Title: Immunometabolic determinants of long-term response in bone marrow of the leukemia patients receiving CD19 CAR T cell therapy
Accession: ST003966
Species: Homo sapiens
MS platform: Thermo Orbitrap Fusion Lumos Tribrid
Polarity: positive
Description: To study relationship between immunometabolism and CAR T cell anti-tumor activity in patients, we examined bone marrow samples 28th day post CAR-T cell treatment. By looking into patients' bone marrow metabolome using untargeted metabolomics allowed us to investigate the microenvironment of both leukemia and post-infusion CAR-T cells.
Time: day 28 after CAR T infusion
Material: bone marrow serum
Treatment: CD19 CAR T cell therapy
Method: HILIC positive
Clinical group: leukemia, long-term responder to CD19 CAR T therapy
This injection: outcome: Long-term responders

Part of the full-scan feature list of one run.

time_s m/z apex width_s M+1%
225 114.0912 1.1e6 10 -
225 228.0198 5.9e5 40 -
225 289.2569 3.0e5 34 -
225 122.0713 3.0e5 45 -
225 111.0917 2.6e5 40 -
225 496.2971 2.6e5 35 -
225 267.0837 2.1e5 43 -
225 438.2979 1.7e5 26 -
226 253.0205 5.8e5 37 -
226 208.9987 2.0e5 34 -
227 238.1439 1.1e6 130 -
227 336.3261 2.7e5 41 -
227 180.1019 2.1e5 28 -
227 200.9967 2.0e5 47 -
227 101.0597 1.8e5 36 -
227 287.1101 1.8e5 39 -
227 168.0655 1.7e5 13 -
227 310.2015 1.7e5 15 -
227 271.0143 3.9e5 26 -
227 508.3758 3.1e5 63 -
227 267.1422 2.4e5 42 -
227 168.9825 2.4e5 37 -
227 537.1914 2.3e5 24 -
228 264.1728 3.3e5 32 -
228 295.1373 2.4e5 39 -
228 496.3824 2.4e5 26 -
228 519.3254 2.4e5 32 -
228 547.3581 2.3e5 42 -
228 258.1167 1.7e5 19 -
228 250.1439 1.7e5 33 -
229 338.1577 3.3e5 38 21
229 109.1011 3.1e5 23 -
229 478.3291 2.8e5 11 -
229 579.2568 2.0e5 24 -
229 152.0473 1.8e5 49 -
230 257.1133 1.2e6 20 -
230 232.9982 2.6e5 49 -
230 150.0994 2.1e5 27 -
230 81.0699 1.7e5 40 -
230 606.2853 2.0e5 22 -
232 115.0631 9.8e5 3 -
232 716.5218 2.1e5 13 -
233 136.0480 5.9e5 3 -
233 191.1543 2.5e5 10 -
233 526.2923 2.0e5 5 -
233 227.2006 1.9e5 26 -
233 178.2875 6.7e5 5 -
233 158.1175 2.0e5 20 -
234 499.3852 3.5e5 20 29
235 261.1600 3.3e5 43 -
235 179.1179 2.4e5 37 -
235 166.0723 2.4e5 18 -
235 542.3223 2.4e5 44 -
235 407.1923 2.1e5 8 -
236 114.0609 1.3e6 6 -
237 482.4052 2.2e5 13 -
237 213.1134 1.7e5 17 -
238 83.0603 2.0e6 6 -
238 283.0255 5.6e5 21 -
239 177.1387 3.1e5 85 -
239 178.2899 7.0e5 3 -
239 101.1073 2.7e5 66 -
240 217.0146 3.3e5 19 -
240 267.1423 1.8e5 6 -
241 633.3986 2.1e5 8 -
241 227.1380 4.1e5 2 -
241 170.1176 1.9e5 3 -
242 178.2877 1.0e6 2 -
242 115.0740 2.2e5 6 -
243 637.4296 3.2e5 20 -
243 289.0470 9.9e5 24 -
243 396.0844 3.7e5 7 -
243 128.0817 2.5e5 9 -
244 83.0603 1.7e6 7 -
244 349.0323 2.7e5 16 -
244 219.0128 2.0e5 16 -
245 490.2251 1.8e5 6 -
246 213.9914 6.1e5 16 -
246 217.1047 4.8e5 4 -
246 426.3583 2.0e5 6 -
246 99.0423 1.8e5 6 -
247 116.0662 4.5e5 19 -
247 114.0894 3.6e5 6 -
247 114.0846 3.5e5 16 -
247 300.2020 1.8e5 8 -
248 609.3985 7.1e5 24 -
248 475.2096 4.3e5 17 -
248 291.0452 4.2e5 17 -
248 86.0712 7.3e5 20 -
248 116.0726 6.6e5 21 -
248 111.0919 2.0e5 4 -
249 116.0701 1.7e6 23 -
249 228.1221 1.5e6 20 -
249 227.1385 5.3e5 16 -
249 112.7685 3.6e5 22 -
249 130.0611 2.8e5 6 -
250 270.1028 1.8e5 9 -
251 249.1071 5.3e5 17 -
251 181.0529 4.5e5 5 -
251 102.1277 1.9e6 9 -
251 114.0792 7.3e5 9 -
251 115.3859 3.9e5 18 -
251 508.3758 3.2e5 9 -
251 519.3255 2.5e5 3 -
251 191.1543 2.4e5 11 -
251 499.3478 2.3e5 9 -
251 251.1854 2.1e5 5 -
251 170.1175 2.1e5 5 -
251 156.1383 1.8e5 3 -
252 235.9734 6.3e5 21 -
252 172.1193 2.4e5 21 -
252 99.0422 1.9e5 3 -
252 83.0603 1.6e6 4 -
252 114.0559 1.1e6 2 -
253 178.2902 7.6e5 12 -
253 480.3448 2.6e5 3 -
253 328.1097 2.5e5 5 -
253 578.2543 2.4e5 3 -
253 480.3083 2.1e5 5 -
254 542.3222 2.4e5 7 -
254 72.0444 1.8e5 6 -
255 327.0504 1.1e6 17 -
255 312.0265 3.0e5 13 -
255 227.1119 5.4e5 8 -
255 272.0868 4.0e5 8 -
255 229.1307 3.7e5 17 -
257 112.7696 4.1e5 8 -
257 196.1444 2.6e5 10 -
258 83.0603 1.7e6 5 -
258 610.4020 3.6e5 26 -
258 251.1855 2.6e5 2 -
259 114.0572 1.4e6 3 -
259 114.0762 1.3e6 7 -
259 137.0338 6.3e5 4 -
259 709.3240 2.8e5 7 -
259 399.1622 2.8e5 16 -
259 251.1016 3.4e5 15 -
261 350.0299 2.8e5 12 -
261 154.0724 2.7e5 9 -
262 137.0574 1.1e6 7 -
262 203.1835 8.1e5 13 -
262 137.0352 7.0e5 10 -
262 114.0911 6.9e5 5 -
262 550.6280 1.7e5 4 -
262 286.1035 7.7e5 12 -
262 264.1754 2.9e5 5 -
262 499.3850 2.2e5 6 -
263 136.8253 3.5e5 6 -
263 137.0295 3.3e5 5 -
263 142.0862 4.2e5 20 -
263 94.0399 4.0e5 11 -
263 274.0810 3.5e5 10 -
263 234.1489 1.7e5 4 -
264 110.0349 1.6e6 8 -
264 154.0611 1.0e6 10 -
264 145.0760 4.7e5 45 -
264 258.9531 4.7e5 10 -
264 236.9711 4.6e5 11 -
264 135.3393 2.3e5 5 -
264 232.9982 1.9e5 6 -
264 309.9998 1.7e5 6 -
265 124.0869 1.8e6 9 -
265 119.0352 1.0e6 13 -
265 335.0062 4.7e5 10 -
265 350.1575 4.5e5 5 -
265 373.0095 3.7e5 9 -
265 149.0710 3.1e5 26 -
265 442.0438 2.5e5 7 -
265 506.2745 1.8e5 22 -
265 295.0664 1.3e6 10 -
265 112.0505 1.3e6 17 -
265 114.0913 8.8e5 9 -
265 97.0760 7.6e5 33 -
265 336.3110 2.9e5 38 -
265 304.0108 2.9e5 11 -
265 268.1041 2.3e5 7 -
266 337.0043 2.4e5 8 -
267 110.0349 1.6e6 5 -
267 137.2663 2.7e5 10 -
267 135.0669 2.3e5 13 -
267 138.7860 2.0e5 7 -
267 239.9942 3.1e5 12 -
267 136.8262 2.4e5 9 -
268 290.1249 5.2e5 10 -
268 160.0310 4.5e5 13 -
268 225.1348 1.8e5 9 -
269 137.0554 1.6e6 9 -
269 178.2895 1.0e6 3 -
269 307.0068 6.8e5 13 -
269 175.0017 4.5e5 12 -
269 380.2291 2.9e5 13 -
269 234.1490 1.9e5 39 -
269 135.3390 1.9e5 6 -
269 296.0702 1.9e5 5 -
269 424.3632 1.8e5 36 -
269 129.0658 9.4e5 19 -
269 139.0523 4.8e5 15 -
269 205.1335 2.5e5 21 -
269 498.1894 2.3e5 12 -
270 116.1069 1.2e6 6 -
270 154.0861 3.0e5 16 -
270 156.1383 2.6e5 35 -
270 109.0760 2.1e5 17 -
270 119.0855 1.7e5 21 -
270 137.0357 6.9e5 4 -
270 253.1046 4.9e5 44 -
271 111.0553 1.2e6 12 -
271 130.1590 7.3e5 74 -
271 315.1341 2.2e5 4 -
271 125.0709 1.1e6 17 -
271 135.0441 2.2e5 34 -
271 774.5637 2.1e5 10 -
274 111.0552 1.2e6 3 -
274 533.2547 7.4e5 47 -
274 114.0708 2.5e5 2 -
274 116.1069 1.7e6 9 -
274 264.1761 3.7e5 30 -
274 295.1372 2.5e5 37 -
275 81.0447 6.0e5 72 -
275 74.0600 5.7e5 13 -
275 262.1439 5.6e5 44 -
275 280.1366 5.4e5 44 -
275 123.0804 3.6e5 38 -
275 198.1852 2.5e5 25 -
275 125.0709 1.2e6 4 -
275 266.1655 7.1e5 45 -
275 165.1134 5.2e5 41 -
275 427.1669 3.3e5 42 -
275 101.1073 3.0e5 29 -
275 416.2644 2.7e5 45 -
275 211.9930 2.4e5 29 -
275 198.0622 2.0e5 10 -
275 227.1836 1.9e5 30 -
276 438.3788 2.2e5 48 -
277 372.3107 2.2e5 21 -
277 537.1913 1.8e5 21 -
277 242.2117 1.8e5 9 -
277 354.3367 1.7e5 33 -
277 146.9803 6.5e5 36 -
277 104.9923 3.2e5 7 -
277 272.1502 1.9e5 41 -
278 102.1277 9.6e5 4 -
278 97.0760 8.6e5 14 -
278 484.2541 5.1e5 48 -
278 122.0713 3.7e5 46 -
278 261.1599 3.5e5 33 -
278 250.0252 2.9e5 16 -
278 227.2007 2.8e5 39 -
278 232.9982 2.4e5 22 -
278 271.0143 3.5e5 9 -
278 251.1853 3.2e5 15 -
278 248.1282 2.8e5 18 -
278 177.0911 2.3e5 25 -
279 108.0556 9.0e5 11 -
279 258.1086 5.3e5 17 -
279 235.0466 4.4e5 14 -
279 128.1069 4.3e5 39 -
279 264.1429 3.6e5 27 -
279 267.0837 2.4e5 9 -
279 575.2555 2.1e5 56 -
279 247.0883 1.9e5 31 -
279 125.0709 1.4e6 8 -
279 144.9822 1.3e6 41 -
279 112.0757 3.9e5 23 -
279 606.2853 1.8e5 10 -
280 593.3332 4.2e5 27 36
280 253.0205 4.0e5 28 -
280 170.1175 2.6e5 26 -
281 226.1803 1.1e6 39 -
281 217.0165 7.0e5 15 -
281 244.1908 6.0e5 45 -
281 147.0553 4.8e5 38 -
281 99.0553 4.2e5 42 -
281 150.0761 3.5e5 18 -
281 126.1107 2.9e5 53 -
281 338.1577 2.6e5 29 -
281 210.0091 1.9e5 32 -
281 130.0863 1.8e5 37 -
281 267.1423 1.8e5 47 -
281 152.0706 1.7e5 24 -
281 228.1959 9.8e5 38 17
281 88.0757 7.7e5 25 -
281 178.2879 6.9e5 2 -
281 279.1421 4.1e5 38 -
281 270.1029 3.5e5 26 -
281 147.0805 3.2e5 54 -
281 95.0855 2.9e5 25 -
281 264.1463 2.4e5 22 -
281 148.0393 2.1e5 25 -
281 394.3526 1.7e5 27 -
282 228.0198 5.9e5 38 -
282 121.0648 3.9e5 31 -
282 209.1536 3.6e5 35 -
282 336.3261 2.4e5 24 -
282 379.1745 1.7e5 35 -
282 208.1696 3.7e5 40 -
282 218.1540 2.3e5 39 -
283 249.1598 3.0e5 45 -
283 207.1240 2.3e5 35 -
283 198.1489 1.8e5 43 -
283 105.0699 1.7e5 14 -
284 162.0662 1.2e6 49 -
284 294.1338 1.1e6 42 -
284 266.1387 1.1e6 47 -
284 229.0038 9.1e5 30 -
284 352.3057 4.9e5 54 -
284 236.0390 2.8e5 18 -
284 97.0648 2.4e5 32 -
284 482.4049 2.3e5 37 -
284 212.1645 1.9e5 32 -
284 288.2535 1.6e6 38 18
284 102.1277 1.5e6 10 -
284 352.3209 4.4e5 37 -
284 106.0862 2.7e5 40 -
284 395.2064 2.3e5 45 -
284 277.1547 2.1e5 24 -
284 146.0600 2.0e5 28 -
284 276.1957 2.0e5 27 -
284 107.0855 1.8e5 35 -
284 168.9825 1.8e5 20 -
285 125.0709 1.6e6 2 -
285 108.0556 1.2e6 6 -
285 114.0913 9.1e5 13 -
285 285.0945 8.2e5 32 -
285 81.0447 7.8e5 9 -
285 368.2794 3.9e5 27 -
285 328.1098 3.4e5 46 -
285 280.1544 3.3e5 33 -
285 180.1020 2.5e5 24 -
285 283.1751 2.2e5 46 -
285 111.0553 1.9e6 9 -
285 704.5775 8.8e5 20 -
285 305.2688 4.1e5 57 -
285 132.0655 2.3e5 20 -
285 80.0495 2.2e5 29 -
285 191.0703 2.0e5 50 -
286 172.1332 1.9e5 30 -
286 701.5588 6.8e5 22 51
286 230.1401 3.9e5 39 -
286 113.0458 3.4e5 38 -
286 258.2064 2.8e5 40 -
286 496.4190 1.9e5 9 -
287 578.2542 5.9e5 46 -
287 95.0603 2.9e5 58 -
288 308.2797 4.8e5 58 -
289 97.0760 9.1e5 10 -
289 705.5813 2.5e5 15 -
289 128.0706 2.3e5 42 -
289 108.0556 1.2e6 3 -
289 291.2532 7.9e5 52 -
289 380.1678 4.6e5 47 -
289 92.0369 2.0e5 34 -
289 214.2529 1.9e5 32 -
289 782.5691 1.8e5 4 -
290 81.0447 8.0e5 6 -
290 114.0913 8.0e5 5 -
290 112.0757 4.0e5 34 -
290 109.1012 2.7e5 35 -
290 191.0815 1.8e5 32 -
291 130.1590 8.7e5 21 -
291 335.2793 4.9e5 56 -
291 148.0968 4.0e5 52 -
291 322.2952 3.6e5 42 -
291 292.1183 2.2e5 43 -
291 242.2844 2.2e5 22 -
291 150.1124 2.1e5 46 -
291 287.1101 1.9e5 23 -
291 605.2768 1.8e5 10 -
292 97.0760 8.8e5 8 -
292 221.0922 6.0e5 42 -
292 222.1126 3.8e5 30 -
292 675.5430 3.8e5 12 43
292 137.0709 3.9e5 36 -
292 88.0505 1.7e5 28 -
292 238.1915 1.7e5 23 -
293 81.0447 8.0e5 2 -
293 268.9985 3.4e5 9 -
293 261.1310 3.2e5 5 -
293 186.9942 2.9e5 3 -
294 102.1277 1.3e6 6 -
294 104.1069 5.7e5 25 -
294 319.2843 2.8e5 55 -
294 290.2692 2.3e5 58 -
294 579.2564 2.3e5 39 -
294 143.0816 1.9e5 27 -
294 87.0440 1.8e5 61 -
294 124.0757 1.8e5 52 -
294 472.3112 1.8e5 19 -
295 108.0556 1.4e6 8 7
295 202.2165 8.8e5 42 -
295 256.2999 5.8e5 35 26
295 163.0502 4.9e5 41 -
295 480.3447 4.5e5 27 22
295 179.1179 3.2e5 37 -
295 461.2073 2.1e5 29 -
295 527.3794 1.9e5 23 -
295 230.1751 1.8e5 8 -
296 161.0709 6.0e5 19 -
296 90.0549 3.1e5 31 -
297 102.1277 1.5e6 3 -
